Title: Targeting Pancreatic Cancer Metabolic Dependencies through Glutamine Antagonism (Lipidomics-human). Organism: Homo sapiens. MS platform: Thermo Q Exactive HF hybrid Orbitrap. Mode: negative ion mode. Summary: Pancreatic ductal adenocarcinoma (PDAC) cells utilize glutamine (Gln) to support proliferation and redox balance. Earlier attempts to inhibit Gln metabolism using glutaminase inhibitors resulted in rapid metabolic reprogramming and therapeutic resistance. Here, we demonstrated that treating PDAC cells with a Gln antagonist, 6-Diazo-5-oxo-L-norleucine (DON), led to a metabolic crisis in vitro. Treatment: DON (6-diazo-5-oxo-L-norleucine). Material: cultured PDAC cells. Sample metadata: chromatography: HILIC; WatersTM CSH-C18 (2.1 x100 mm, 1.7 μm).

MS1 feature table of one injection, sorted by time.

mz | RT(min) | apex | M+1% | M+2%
157.1227 | 16.89 | 1.9e4 | - | -
114.9360 | 16.95 | 4.4e4 | - | -
125.8989 | 16.95 | 2.8e4 | - | -
90.9544 | 17.02 | 6.0e4 | - | -
152.9170 | 17.02 | 2.0e4 | - | -
90.9857 | 17.07 | 6.3e4 | - | -
94.9632 | 17.09 | 7.4e4 | - | -
117.9275 | 17.09 | 5.1e4 | - | -
121.4661 | 17.09 | 2.0e4 | - | -
165.0185 | 17.14 | 3.1e4 | - | -
240.0507 | 17.14 | 2.8e4 | - | -
342.0435 | 17.14 | 1.9e4 | - | -
94.9963 | 17.16 | 5.5e4 | - | -
121.5108 | 17.16 | 2.1e4 | - | -
209.0084 | 17.16 | 2.0e4 | - | -
90.9861 | 17.19 | 6.2e4 | - | -
121.4679 | 17.23 | 2.1e4 | - | -
90.9549 | 17.26 | 6.2e4 | - | -
165.0189 | 17.26 | 2.3e4 | - | -
121.5122 | 17.26 | 2.2e4 | - | -
78.9579 | 17.28 | 1.1e5 | - | -
114.9366 | 17.28 | 5.0e4 | - | -
121.5116 | 17.28 | 2.0e4 | - | -
121.4685 | 17.33 | 2.2e4 | - | -
94.9964 | 17.42 | 5.6e4 | - | -
90.9543 | 17.44 | 5.7e4 | - | -
114.9366 | 17.44 | 4.3e4 | - | -
125.8987 | 17.44 | 2.7e4 | - | -
106.0397 | 17.44 | 2.5e4 | - | -
128.0340 | 17.46 | 2.6e4 | - | -
173.9567 | 17.51 | 2.0e4 | - | -
116.0706 | 17.56 | 2.4e4 | - | -
74.9927 | 17.58 | 2.5e4 | - | -
152.9264 | 17.58 | 2.2e4 | - | -
150.9375 | 17.60 | 2.6e4 | - | -
152.9171 | 17.60 | 2.3e4 | - | -
90.9544 | 17.63 | 6.4e4 | - | -
114.9365 | 17.63 | 4.4e4 | - | -
91.0050 | 17.63 | 2.0e4 | - | -
96.9761 | 17.67 | 6.5e4 | - | -
90.9857 | 17.67 | 6.4e4 | - | -
112.9844 | 17.67 | 2.3e4 | - | -
121.5128 | 17.72 | 2.0e4 | - | -
121.4675 | 17.74 | 2.2e4 | - | -
255.9001 | 17.74 | 1.9e4 | - | -
131.0814 | 17.76 | 6.0e4 | - | -
94.9960 | 17.79 | 5.7e4 | - | -
121.5102 | 17.79 | 2.2e4 | - | -
91.0364 | 17.79 | 2.0e4 | - | -
121.4649 | 17.83 | 2.1e4 | - | -
90.9547 | 17.88 | 6.3e4 | - | -
162.9593 | 17.88 | 3.1e4 | - | -
118.9323 | 17.90 | 2.2e4 | - | -
121.4672 | 17.90 | 2.1e4 | - | -
282.8691 | 17.92 | 3.9e4 | - | -
125.8989 | 17.95 | 3.3e4 | - | -
90.9544 | 17.99 | 6.4e4 | - | -
162.9593 | 17.99 | 2.7e4 | - | -
126.9037 | 18.02 | 2.3e4 | - | -
121.4684 | 18.02 | 2.2e4 | - | -
96.9761 | 18.06 | 5.4e4 | - | -
152.9171 | 18.06 | 2.5e4 | - | -
121.5130 | 18.11 | 2.0e4 | - | -
90.9548 | 18.13 | 6.4e4 | - | -
192.9188 | 18.13 | 2.1e4 | - | -
125.8989 | 18.20 | 2.5e4 | - | -
94.9631 | 18.25 | 7.7e4 | - | -
90.9862 | 18.25 | 5.1e4 | - | -
118.9326 | 18.27 | 2.1e4 | - | -
121.5121 | 18.27 | 1.9e4 | - | -
114.9366 | 18.32 | 4.9e4 | - | -
121.5102 | 18.34 | 2.2e4 | - | -
335.8508 | 18.39 | 2.4e4 | - | -
94.9959 | 18.41 | 5.4e4 | - | -
162.9592 | 18.41 | 2.7e4 | - | -
121.4657 | 18.41 | 2.1e4 | - | -
112.9843 | 18.41 | 1.9e4 | - | -
90.9544 | 18.43 | 6.5e4 | - | -
192.9100 | 18.43 | 2.4e4 | - | -
114.9364 | 18.50 | 4.7e4 | - | -
90.9862 | 18.55 | 6.4e4 | - | -
152.9170 | 18.55 | 2.4e4 | - | -
114.9366 | 18.57 | 4.5e4 | - | -
162.9589 | 18.57 | 3.2e4 | - | -
121.4665 | 18.57 | 2.1e4 | - | -
150.9375 | 18.60 | 2.2e4 | - | -
121.5096 | 18.62 | 2.1e4 | - | -
94.9960 | 18.64 | 5.5e4 | - | -
249.8832 | 18.69 | 4.0e4 | - | -
322.8615 | 18.74 | 3.8e4 | - | -
122.9664 | 18.74 | 2.6e4 | - | -
107.9329 | 18.76 | 7.0e4 | - | -
157.1226 | 18.76 | 2.0e4 | - | -
150.9369 | 18.78 | 3.1e4 | - | -
192.9190 | 18.78 | 2.1e4 | - | -
252.8917 | 18.81 | 6.3e4 | - | -
121.4667 | 18.81 | 2.0e4 | - | -
238.9068 | 18.83 | 3.7e4 | - | -
162.9591 | 18.87 | 3.3e4 | - | -
118.9323 | 18.87 | 2.0e4 | - | -
192.9101 | 18.92 | 2.1e4 | - | -
121.5109 | 18.92 | 2.1e4 | - | -
232.8955 | 18.94 | 1.1e5 | - | -
90.9548 | 18.94 | 6.5e4 | - | -
91.0052 | 18.94 | 2.0e4 | - | -
119.9422 | 18.97 | 2.2e4 | - | -
121.4675 | 18.97 | 2.2e4 | - | -
121.4684 | 18.99 | 2.3e4 | - | -
121.5123 | 18.99 | 2.2e4 | - | -
77.7647 | 18.99 | 1.9e4 | - | -
302.8652 | 19.01 | 3.6e4 | - | -
152.9162 | 19.08 | 2.1e4 | - | -
90.9543 | 19.10 | 5.5e4 | - | -
121.0283 | 19.10 | 2.0e4 | - | -
162.9594 | 19.15 | 3.1e4 | - | -
121.5122 | 19.15 | 2.1e4 | - | -
94.9966 | 19.20 | 4.0e4 | - | -
106.0397 | 19.20 | 2.9e4 | - | -
121.4676 | 19.22 | 2.1e4 | - | -
172.9161 | 19.22 | 1.9e4 | - | -
118.9409 | 19.24 | 3.6e4 | - | -
121.5131 | 19.26 | 2.1e4 | - | -
94.9960 | 19.29 | 5.7e4 | - | -
260.8731 | 19.29 | 2.3e4 | - | -
94.9632 | 19.31 | 7.3e4 | - | -
90.9862 | 19.31 | 6.1e4 | - | -
121.5113 | 19.31 | 2.0e4 | - | -
162.9593 | 19.36 | 3.1e4 | - | -
78.9579 | 19.41 | 1.0e5 | - | -
173.9570 | 19.41 | 3.2e4 | 14 | -
219.0655 | 19.41 | 2.4e4 | - | -
114.9365 | 19.43 | 4.8e4 | - | -
125.8983 | 19.43 | 2.8e4 | - | -
121.5130 | 19.43 | 2.0e4 | - | -
125.8988 | 19.47 | 3.8e4 | - | -
117.9275 | 19.47 | 3.4e4 | - | -
121.5113 | 19.47 | 2.2e4 | - | -
173.9567 | 19.47 | 2.2e4 | 20 | -
112.9846 | 19.50 | 2.2e4 | - | -
96.9761 | 19.52 | 6.2e4 | - | -
91.0365 | 19.52 | 2.3e4 | - | -
162.9593 | 19.54 | 3.3e4 | - | -
118.9411 | 19.54 | 2.5e4 | - | -
114.9364 | 19.57 | 4.8e4 | - | -
78.9579 | 19.59 | 9.2e4 | - | -
90.9544 | 19.59 | 6.6e4 | - | -
94.9625 | 19.59 | 5.2e4 | - | -
91.0050 | 19.59 | 2.3e4 | - | -
121.4678 | 19.59 | 2.1e4 | - | -
121.5129 | 19.61 | 2.3e4 | - | -
77.7422 | 19.64 | 2.0e4 | - | -
162.9593 | 19.66 | 3.1e4 | - | -
114.9361 | 19.68 | 4.9e4 | - | -
121.4696 | 19.68 | 2.1e4 | - | -
157.1224 | 19.68 | 2.0e4 | - | -
90.9550 | 19.78 | 6.1e4 | - | -
114.9365 | 19.78 | 5.1e4 | - | -
91.0055 | 19.78 | 2.1e4 | - | -
121.4670 | 19.78 | 2.1e4 | - | -
125.8988 | 19.80 | 2.8e4 | - | -
78.9579 | 19.82 | 9.6e4 | - | -
162.9592 | 19.82 | 3.4e4 | - | -
90.9544 | 19.85 | 6.8e4 | - | -
121.5114 | 19.89 | 2.1e4 | - | -
150.9375 | 19.94 | 2.2e4 | - | -
78.9579 | 19.96 | 8.3e4 | - | -
191.0193 | 19.96 | 3.7e4 | - | -
118.9325 | 19.96 | 2.2e4 | - | -
90.9863 | 19.98 | 5.7e4 | - | -
114.9364 | 19.98 | 4.7e4 | - | -
91.0369 | 19.98 | 1.9e4 | - | -
162.9593 | 20.08 | 3.2e4 | - | -
74.9927 | 20.08 | 2.1e4 | - | -
94.9963 | 20.17 | 5.3e4 | - | -
90.9858 | 20.19 | 6.6e4 | - | -
78.9579 | 20.22 | 8.3e4 | - | -
121.4670 | 20.24 | 2.2e4 | - | -
125.8987 | 20.26 | 3.0e4 | - | -
131.0813 | 20.29 | 7.1e4 | - | -
94.9625 | 20.31 | 4.2e4 | - | -
121.4672 | 20.31 | 2.1e4 | - | -
90.9547 | 20.33 | 6.7e4 | - | -
146.9646 | 20.33 | 2.9e4 | - | -
91.0054 | 20.33 | 2.2e4 | - | -
114.9366 | 20.36 | 5.4e4 | - | -
125.8988 | 20.36 | 3.2e4 | - | -
146.9653 | 20.36 | 2.1e4 | - | -
121.5111 | 20.40 | 2.2e4 | - | -
131.0814 | 20.42 | 8.5e4 | - | -
205.0940 | 20.42 | 3.3e4 | - | -
172.9164 | 20.42 | 2.0e4 | - | -
239.0694 | 20.45 | 2.7e4 | - | -
121.4682 | 20.45 | 2.2e4 | - | -
94.9625 | 20.47 | 4.1e4 | - | -
195.9053 | 20.49 | 3.8e4 | - | -
94.9959 | 20.51 | 5.3e4 | - | -
125.8988 | 20.51 | 3.4e4 | - | -
90.9857 | 20.54 | 6.5e4 | - | -
121.5117 | 20.54 | 2.2e4 | - | -
77.7649 | 20.54 | 1.9e4 | - | -
76.9811 | 20.54 | 1.9e4 | - | -
94.9632 | 20.56 | 8.4e4 | - | -
94.9963 | 20.60 | 5.9e4 | - | -
150.9368 | 20.65 | 2.9e4 | - | -
121.5125 | 20.67 | 2.1e4 | - | -
114.9366 | 20.72 | 5.5e4 | - | -
90.9859 | 20.74 | 6.8e4 | - | -
121.4673 | 20.79 | 2.1e4 | - | -
114.9362 | 20.81 | 5.4e4 | - | -
121.4683 | 20.81 | 1.9e4 | - | -
162.9594 | 20.88 | 3.2e4 | - | -
90.9543 | 20.90 | 5.9e4 | - | -
121.4689 | 20.97 | 1.9e4 | - | -
121.5110 | 21.02 | 1.9e4 | - | -
94.9960 | 21.16 | 5.6e4 | - | -
125.8988 | 21.16 | 3.4e4 | - | -
114.9366 | 21.23 | 6.2e4 | - | -
162.9592 | 21.25 | 3.6e4 | - | -
121.4650 | 21.30 | 2.2e4 | - | -
118.9324 | 21.32 | 2.7e4 | - | -
125.8987 | 21.32 | 2.6e4 | - | -
78.9579 | 21.34 | 7.1e4 | - | -
162.9594 | 21.34 | 2.9e4 | - | -
74.9927 | 21.37 | 2.2e4 | - | -
121.4682 | 21.39 | 2.0e4 | - | -
112.9845 | 21.41 | 2.1e4 | - | -
114.9366 | 21.44 | 6.9e4 | - | -
121.5120 | 21.48 | 2.0e4 | - | -
121.5088 | 21.53 | 2.0e4 | - | -
162.9593 | 21.60 | 3.1e4 | - | -
191.0190 | 21.64 | 3.0e4 | - | -
114.9351 | 21.67 | 2.7e4 | - | -
121.4659 | 21.69 | 2.1e4 | - | -
90.9861 | 21.71 | 6.9e4 | - | -
121.5096 | 21.73 | 2.2e4 | - | -
121.4646 | 21.73 | 2.1e4 | - | -
114.9365 | 21.76 | 6.6e4 | - | -
94.9959 | 21.78 | 5.1e4 | - | -
93.0176 | 21.83 | 2.5e4 | - | -
96.9761 | 21.85 | 5.4e4 | - | -
332.8424 | 21.85 | 2.3e4 | - | -
121.5108 | 21.85 | 2.2e4 | - | -
114.9366 | 21.87 | 6.9e4 | - | -
162.9591 | 21.87 | 3.3e4 | - | -
91.0050 | 21.92 | 2.4e4 | - | -
195.9053 | 21.94 | 3.7e4 | - | -
114.9364 | 21.97 | 6.4e4 | - | -
191.0192 | 22.01 | 3.4e4 | - | -
121.4667 | 22.06 | 2.2e4 | - | -
154.9464 | 22.10 | 7.6e4 | - | -
121.5095 | 22.10 | 2.2e4 | - | -
172.9695 | 22.10 | 2.0e4 | - | -
114.9366 | 22.13 | 6.3e4 | - | -
121.4647 | 22.13 | 2.2e4 | - | -
157.1219 | 22.13 | 2.1e4 | - | -
118.0078 | 22.13 | 1.9e4 | - | -
125.8987 | 22.15 | 2.7e4 | - | -
107.9329 | 22.20 | 6.1e4 | - | -
219.9056 | 22.20 | 1.9e4 | - | -
90.9863 | 22.27 | 5.1e4 | - | -
118.0079 | 22.27 | 2.1e4 | - | -
121.4630 | 22.27 | 2.1e4 | - | -
125.8988 | 22.32 | 2.6e4 | - | -
118.9323 | 22.32 | 2.3e4 | - | -
150.9375 | 22.32 | 2.1e4 | - | -
121.5092 | 22.36 | 2.0e4 | - | -
94.9960 | 22.41 | 5.1e4 | - | -
121.4675 | 22.41 | 2.1e4 | - | -
91.0367 | 22.43 | 2.4e4 | - | -
114.9366 | 22.48 | 6.1e4 | - | -
121.4655 | 22.48 | 2.2e4 | - | -
126.9037 | 22.48 | 2.1e4 | - | -
121.5100 | 22.50 | 2.1e4 | - | -
114.9351 | 22.55 | 2.6e4 | - | -
121.5091 | 22.57 | 2.0e4 | - | -
114.9366 | 22.61 | 7.1e4 | - | -
121.4659 | 22.61 | 2.1e4 | - | -
162.9593 | 22.64 | 3.7e4 | - | -
172.9696 | 22.64 | 2.4e4 | - | -
154.9592 | 22.66 | 2.0e4 | - | -
74.9927 | 22.71 | 2.0e4 | - | -
90.9546 | 22.73 | 6.8e4 | - | -
90.9864 | 22.75 | 4.4e4 | - | -
121.4670 | 22.75 | 2.1e4 | - | -
90.9542 | 22.78 | 4.7e4 | - | -
125.8989 | 22.78 | 2.6e4 | - | -
230.9105 | 22.80 | 2.3e4 | - | -
114.9364 | 22.82 | 6.5e4 | - | -
168.9605 | 22.82 | 2.3e4 | - | -
121.5105 | 22.84 | 2.2e4 | - | -
204.9313 | 22.87 | 4.2e4 | - | -
192.9098 | 22.87 | 2.2e4 | - | -
154.9583 | 22.87 | 2.1e4 | - | -
121.4649 | 22.89 | 1.9e4 | - | -
94.9966 | 22.91 | 4.7e4 | - | -
282.8690 | 22.96 | 3.5e4 | - | -
328.9242 | 22.96 | 2.2e4 | - | -
121.4665 | 22.96 | 2.1e4 | - | -
154.9588 | 22.98 | 2.6e4 | - | -
90.9543 | 23.01 | 6.4e4 | - | -
90.9860 | 23.05 | 6.9e4 | - | -
162.9593 | 23.05 | 3.7e4 | - | -
96.9761 | 23.10 | 5.4e4 | - | -
150.9373 | 23.12 | 2.2e4 | - | -
195.9052 | 23.14 | 2.6e4 | - | -
168.9603 | 23.14 | 1.9e4 | - | -
121.5108 | 23.17 | 2.2e4 | - | -
154.9463 | 23.19 | 6.2e4 | - | -
90.9548 | 23.21 | 6.9e4 | - | -
114.9366 | 23.24 | 8.0e4 | - | -
121.5119 | 23.24 | 1.9e4 | - | -
107.9329 | 23.26 | 6.9e4 | - | -
90.9859 | 23.28 | 6.6e4 | - | -
94.9961 | 23.33 | 5.1e4 | - | -
302.8652 | 23.33 | 4.1e4 | - | -
125.8988 | 23.35 | 2.4e4 | - | -
250.9470 | 23.37 | 2.2e4 | - | -
168.9602 | 23.37 | 2.1e4 | - | -
121.5090 | 23.37 | 1.9e4 | - | -
154.9586 | 23.40 | 2.4e4 | - | -
112.9844 | 23.40 | 2.2e4 | - | -
114.9365 | 23.42 | 7.2e4 | - | -
118.9323 | 23.42 | 2.6e4 | - | -
296.8823 | 23.47 | 7.2e4 | - | -
335.8510 | 23.47 | 3.1e4 | - | -
121.5099 | 23.47 | 2.0e4 | - | -
157.1229 | 23.49 | 2.1e4 | - | -
121.4650 | 23.49 | 2.1e4 | - | -
168.9606 | 23.52 | 2.4e4 | - | -
121.5091 | 23.54 | 2.2e4 | - | -
154.9464 | 23.56 | 5.8e4 | - | -
114.9366 | 23.59 | 8.6e4 | - | -
116.9334 | 23.59 | 7.3e4 | - | -
121.4652 | 23.59 | 2.2e4 | - | -
252.8917 | 23.61 | 6.6e4 | - | -
388.8330 | 23.61 | 3.8e4 | - | -
285.8775 | 23.63 | 4.8e4 | - | -
90.9542 | 23.68 | 5.2e4 | - | -
94.9959 | 23.68 | 5.0e4 | - | -
195.9052 | 23.68 | 2.2e4 | - | -
112.9846 | 23.75 | 2.1e4 | - | -
156.9070 | 23.79 | 4.8e4 | 17 | -
121.5099 | 23.79 | 2.1e4 | - | -
146.9648 | 23.82 | 7.3e4 | - | -
94.9626 | 23.84 | 5.1e4 | - | -
338.8594 | 23.84 | 3.8e4 | - | -
91.0053 | 23.84 | 2.3e4 | - | -
355.8472 | 23.84 | 2.1e4 | - | -
121.4660 | 23.84 | 2.1e4 | - | -
119.9420 | 23.84 | 1.9e4 | - | -
156.9074 | 23.89 | 5.9e4 | 14 | 24
154.9463 | 23.89 | 5.8e4 | - | -
120.9711 | 23.91 | 6.8e4 | - | -
121.5095 | 23.91 | 2.1e4 | - | -
107.9329 | 23.96 | 7.0e4 | - | -
125.8989 | 23.98 | 4.1e4 | - | -
90.9542 | 23.98 | 4.0e4 | - | -
121.4635 | 24.02 | 2.2e4 | - | -
191.0191 | 24.02 | 2.2e4 | - | -
118.9323 | 24.07 | 2.7e4 | - | -
172.9695 | 24.07 | 2.1e4 | - | -
90.9860 | 24.09 | 6.4e4 | - | -
305.8737 | 24.09 | 4.7e4 | - | -
91.0365 | 24.09 | 2.3e4 | - | -
96.9761 | 24.12 | 5.5e4 | - | -
191.0190 | 24.12 | 2.2e4 | - | -
235.9040 | 24.14 | 1.2e5 | - | -
428.8253 | 24.14 | 2.6e4 | - | -
358.8555 | 24.14 | 2.5e4 | - | -
121.4645 | 24.14 | 2.2e4 | - | -
255.9003 | 24.16 | 9.6e4 | - | -
362.8539 | 24.16 | 3.2e4 | - | -
121.5076 | 24.16 | 2.2e4 | - | -
156.9078 | 24.19 | 3.7e4 | - | -
114.9365 | 24.21 | 7.9e4 | - | -
121.5098 | 24.21 | 2.0e4 | - | -
121.4649 | 24.23 | 2.2e4 | - | -
96.9260 | 24.28 | 3.3e4 | - | -
94.9963 | 24.30 | 5.3e4 | - | -
288.8861 | 24.35 | 1.2e5 | - | -
308.8821 | 24.35 | 9.0e4 | - | -
494.7967 | 24.35 | 2.1e4 | - | -
154.9592 | 24.35 | 1.9e4 | - | -
146.9648 | 24.37 | 9.9e4 | - | -
411.8377 | 24.37 | 2.5e4 | - | -
414.8458 | 24.39 | 3.8e4 | - | -
118.0078 | 24.39 | 3.0e4 | - | -
341.8679 | 24.42 | 7.2e4 | - | -
361.8642 | 24.42 | 6.3e4 | - | -
447.8318 | 24.42 | 2.9e4 | - | -
467.8280 | 24.44 | 3.1e4 | - | -
553.7959 | 24.44 | 2.0e4 | - | -
520.8098 | 24.46 | 2.2e4 | - | -
121.5073 | 24.51 | 2.3e4 | - | -
120.9710 | 24.53 | 1.0e5 | - | -
96.9868 | 24.53 | 6.1e4 | - | -
162.9213 | 24.56 | 1.0e5 | - | -
122.9416 | 24.56 | 7.7e4 | - | -
125.8988 | 24.56 | 3.1e4 | - | -
101.9798 | 24.58 | 1.9e4 | - | -
